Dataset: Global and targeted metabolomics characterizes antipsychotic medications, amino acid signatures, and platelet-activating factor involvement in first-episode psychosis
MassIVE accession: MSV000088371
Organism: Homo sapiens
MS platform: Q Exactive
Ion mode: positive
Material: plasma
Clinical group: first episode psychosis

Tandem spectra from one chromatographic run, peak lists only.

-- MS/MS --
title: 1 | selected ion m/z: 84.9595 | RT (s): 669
Product m/z, abundance
50.4874, 53
53.0025, 66
56.9651, 999
59.4172, 56
60.3603, 66
69.4903, 63
84.9595, 130

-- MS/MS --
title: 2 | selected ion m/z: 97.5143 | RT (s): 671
Product m/z, abundance
55.0564, 18
55.9348, 166
56.0499, 21
56.9651, 999
72.9373, 116
74.9757, 18
75.0698, 17
90.9476, 30

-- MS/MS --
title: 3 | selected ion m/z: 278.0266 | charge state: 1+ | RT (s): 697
Product m/z, abundance
56.9651, 999
73.9913, 48
85.1082, 28
86.9738, 23
159.0277, 29
231.9955, 325
236.0730, 49
237.0742, 36
250.0055, 434
255.0107, 62

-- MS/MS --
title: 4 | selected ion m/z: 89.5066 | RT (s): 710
Product m/z, abundance
55.9347, 999
56.9650, 953
57.9351, 336
72.9372, 612

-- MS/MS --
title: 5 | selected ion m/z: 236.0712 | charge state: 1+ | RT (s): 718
Product m/z, abundance
56.9651, 999
73.9912, 123
91.9235, 110
147.1157, 66
196.1702, 103
231.9950, 269
236.0712, 155

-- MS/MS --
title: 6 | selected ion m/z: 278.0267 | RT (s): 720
Product m/z, abundance
53.0148, 21
56.9651, 999
64.0425, 22
73.9914, 36
74.9751, 26
98.1370, 26
168.8356, 30
231.9949, 455
236.0714, 114
237.0755, 31
250.0056, 402
255.0107, 33
271.9933, 26

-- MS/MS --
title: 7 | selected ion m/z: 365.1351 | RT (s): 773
Product m/z, abundance
50.9469, 32
58.0880, 38
73.9530, 47
91.9244, 103
124.9996, 43
125.0691, 49
184.0733, 295
365.1361, 999

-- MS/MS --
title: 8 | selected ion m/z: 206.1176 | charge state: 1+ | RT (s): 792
Product m/z, abundance
50.0155, 56
53.0027, 64
56.9651, 999
57.0701, 704
57.9351, 382
59.9306, 406
73.9911, 96
84.9597, 96
115.9638, 126
116.9718, 221
117.9594, 135
118.9673, 136
133.9751, 72
135.9704, 78

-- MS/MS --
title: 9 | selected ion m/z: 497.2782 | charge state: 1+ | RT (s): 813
Product m/z, abundance
50.9553, 64
71.0732, 75
91.9205, 128
91.9258, 238
98.9844, 94
104.1075, 131
160.9956, 66
170.8361, 63
184.0730, 159
201.1419, 80
256.7173, 81
441.2164, 102
497.2780, 999

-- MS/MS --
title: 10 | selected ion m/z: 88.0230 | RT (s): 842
Product m/z, abundance
53.9394, 368
54.9377, 820
70.0651, 999
71.9404, 329

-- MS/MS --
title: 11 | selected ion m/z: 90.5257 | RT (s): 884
Product m/z, abundance
50.0155, 32
53.0024, 45
55.9347, 515
56.9651, 278
57.9351, 999
59.9303, 310
65.0386, 56
72.9336, 40
72.9372, 287
77.0747, 30

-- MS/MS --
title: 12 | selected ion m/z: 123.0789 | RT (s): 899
Product m/z, abundance
54.0343, 63
56.9651, 318
79.0542, 39
81.0448, 45
82.0526, 999
91.9249, 70
93.0568, 42
97.9256, 43
107.9436, 38

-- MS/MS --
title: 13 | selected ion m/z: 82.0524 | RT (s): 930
Product m/z, abundance
53.9977, 36
54.0342, 346
56.0498, 999
56.9651, 39
